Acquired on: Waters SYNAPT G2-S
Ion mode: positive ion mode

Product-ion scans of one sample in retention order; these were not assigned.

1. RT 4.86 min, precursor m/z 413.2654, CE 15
DOMINANT (above 50% of base peak) at m/z 166.0873,209.1361,236.1992,237.1095,238.1103,243.1099,257.0119,324.0083,345.2168,357.8547,408.4520.
MAJOR (20-50%) at m/z 180.0504,229.9957,237.7647,348.1408,360.7384,361.7593,362.3419.

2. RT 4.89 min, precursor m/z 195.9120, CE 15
DOMINANT (above 50% of base peak) at m/z 106.9460,117.0458.
MAJOR (20-50%) at m/z 120.9533,123.9924,126.0657,138.9650,141.1086,156.0667,167.0779,175.9904.

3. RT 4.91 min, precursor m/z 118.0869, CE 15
DOMINANT (above 50% of base peak) at m/z 115.0525,118.0858.

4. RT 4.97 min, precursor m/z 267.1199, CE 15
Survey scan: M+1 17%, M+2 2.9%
DOMINANT (above 50% of base peak) at m/z 267.1183.
MAJOR (20-50%) at m/z 121.9941,130.9103,132.9053,140.8957,142.0760,150.9096,155.0839,157.0768,160.8848,166.0772,166.9371,167.0842,199.9768,208.0912.
MINOR (5-20%) at m/z 117.0683,184.9395,191.9259.

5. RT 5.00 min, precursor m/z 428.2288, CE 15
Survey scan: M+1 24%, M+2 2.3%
DOMINANT (above 50% of base peak) at m/z 428.2272.
MAJOR (20-50%) at m/z 225.7992.
MINOR (5-20%) at m/z 107.0828,110.8769,169.0012,228.0060,238.9009,253.1416,260.1454,263.1206,278.0384,280.8782,288.2284,343.0421,353.8423,354.0053,410.2979,418.1942.

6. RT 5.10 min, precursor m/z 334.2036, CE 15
DOMINANT (above 50% of base peak) at m/z 121.1012,135.0710,140.9166,165.0255,175.0759,177.0938,179.9845,180.1003,187.0049,189.0547,206.0329,223.8591,236.9717,241.1947,253.8900,276.9099,278.7958,318.8672.

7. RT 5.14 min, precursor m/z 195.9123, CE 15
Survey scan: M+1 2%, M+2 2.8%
DOMINANT (above 50% of base peak) at m/z 117.9354,119.9688,120.9426,123.0825,138.0716,149.0233,183.1162.
MAJOR (20-50%) at m/z 137.0851,168.0792.

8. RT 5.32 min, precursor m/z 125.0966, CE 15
DOMINANT (above 50% of base peak) at m/z 103.6774,104.7265,111.8368,116.9999,117.7860.
MAJOR (20-50%) at m/z 104.7783,118.3431,119.5215.

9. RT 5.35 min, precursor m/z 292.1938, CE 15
DOMINANT (above 50% of base peak) at m/z 147.0368,150.9123,162.8848,173.9982,190.9771,192.0234,211.1046,212.9641,238.0598,275.9762.
MAJOR (20-50%) at m/z 133.1026,161.1320,167.9178,179.0869,190.0420,230.8910,233.0807,247.0761.

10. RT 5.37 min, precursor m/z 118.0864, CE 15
DOMINANT (above 50% of base peak) at m/z 106.8757.

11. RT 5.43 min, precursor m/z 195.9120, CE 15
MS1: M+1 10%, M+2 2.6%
DOMINANT (above 50% of base peak) at m/z 107.9472,113.9608,117.0359,141.0699,152.0593,163.0855,168.0547.
MAJOR (20-50%) at m/z 116.9285,132.9050,154.0731,155.9748,157.0143,166.0632,171.1143,182.1096.

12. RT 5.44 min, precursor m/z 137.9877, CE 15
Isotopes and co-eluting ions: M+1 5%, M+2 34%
DOMINANT (above 50% of base peak) at m/z 115.0524.
MAJOR (20-50%) at m/z 115.0574.
